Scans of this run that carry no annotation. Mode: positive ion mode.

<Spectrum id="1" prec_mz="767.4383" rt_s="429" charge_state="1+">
<moz>767.4357 767.5544 767.6104</moz>
<RelativeIntensity>1.000 0.038 0.034</RelativeIntensity>
</Spectrum>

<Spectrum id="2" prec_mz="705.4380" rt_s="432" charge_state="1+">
<moz>89.0588 133.0845 143.1059 184.0722 547.3020 605.3367 705.4359</moz>
<RelativeIntensity>0.006 0.005 0.015 0.006 0.008 0.006 1.000</RelativeIntensity>
</Spectrum>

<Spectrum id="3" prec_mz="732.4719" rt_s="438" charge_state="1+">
<moz>54.9076 72.9971 87.0667 117.0539 125.0601 129.8397 143.8624 173.1197 229.1418 312.0189 312.8315 345.8095 347.0120 418.0379 489.2600 542.8360 570.6658 601.3057 603.3272 683.6387 698.9728 732.4615</moz>
<RelativeIntensity>0.050 0.051 0.053 0.112 0.059 0.050 0.053 0.055 0.515 0.061 0.053 0.058 0.062 0.055 0.078 0.083 0.054 0.118 0.067 0.066 0.099 1.000</RelativeIntensity>
</Spectrum>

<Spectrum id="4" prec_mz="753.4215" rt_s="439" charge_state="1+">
<moz>753.4194</moz>
<RelativeIntensity>1.000</RelativeIntensity>
</Spectrum>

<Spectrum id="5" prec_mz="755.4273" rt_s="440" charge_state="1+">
<moz>220.7639 755.4250</moz>
<RelativeIntensity>0.006 1.000</RelativeIntensity>
</Spectrum>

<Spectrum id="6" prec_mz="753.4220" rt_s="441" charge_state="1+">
<moz>753.4199 753.5885</moz>
<RelativeIntensity>1.000 0.032</RelativeIntensity>
</Spectrum>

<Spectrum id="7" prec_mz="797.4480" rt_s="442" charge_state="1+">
<moz>797.4451</moz>
<RelativeIntensity>1.000</RelativeIntensity>
</Spectrum>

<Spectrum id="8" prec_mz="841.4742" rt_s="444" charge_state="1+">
<moz>841.4706</moz>
<RelativeIntensity>1.000</RelativeIntensity>
</Spectrum>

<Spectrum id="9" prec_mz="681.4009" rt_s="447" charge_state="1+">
<moz>681.3986</moz>
<RelativeIntensity>1.000</RelativeIntensity>
</Spectrum>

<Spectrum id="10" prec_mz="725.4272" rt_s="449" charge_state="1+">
<moz>507.2747 725.4251</moz>
<RelativeIntensity>0.005 1.000</RelativeIntensity>
</Spectrum>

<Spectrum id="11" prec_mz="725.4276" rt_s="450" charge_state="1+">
<moz>725.4249</moz>
<RelativeIntensity>1.000</RelativeIntensity>
</Spectrum>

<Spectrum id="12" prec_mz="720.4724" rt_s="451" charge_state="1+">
<moz>64.9710 71.9602 96.9559 104.1070 127.8955 134.1702 136.8739 140.9446 163.0580 199.1314 207.1086 213.1475 240.2178 321.2357 425.3406 461.2521 572.2042 592.3313 611.3179 618.7003 636.1561 707.3293</moz>
<RelativeIntensity>0.070 0.069 0.065 0.064 0.062 0.070 0.074 0.069 0.066 1.000 0.065 0.114 0.082 0.111 0.065 0.199 0.075 0.225 0.070 0.075 0.067 0.076</RelativeIntensity>
</Spectrum>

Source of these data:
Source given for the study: environmental samples
Mass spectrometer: LTQ Orbitrap Elite
Run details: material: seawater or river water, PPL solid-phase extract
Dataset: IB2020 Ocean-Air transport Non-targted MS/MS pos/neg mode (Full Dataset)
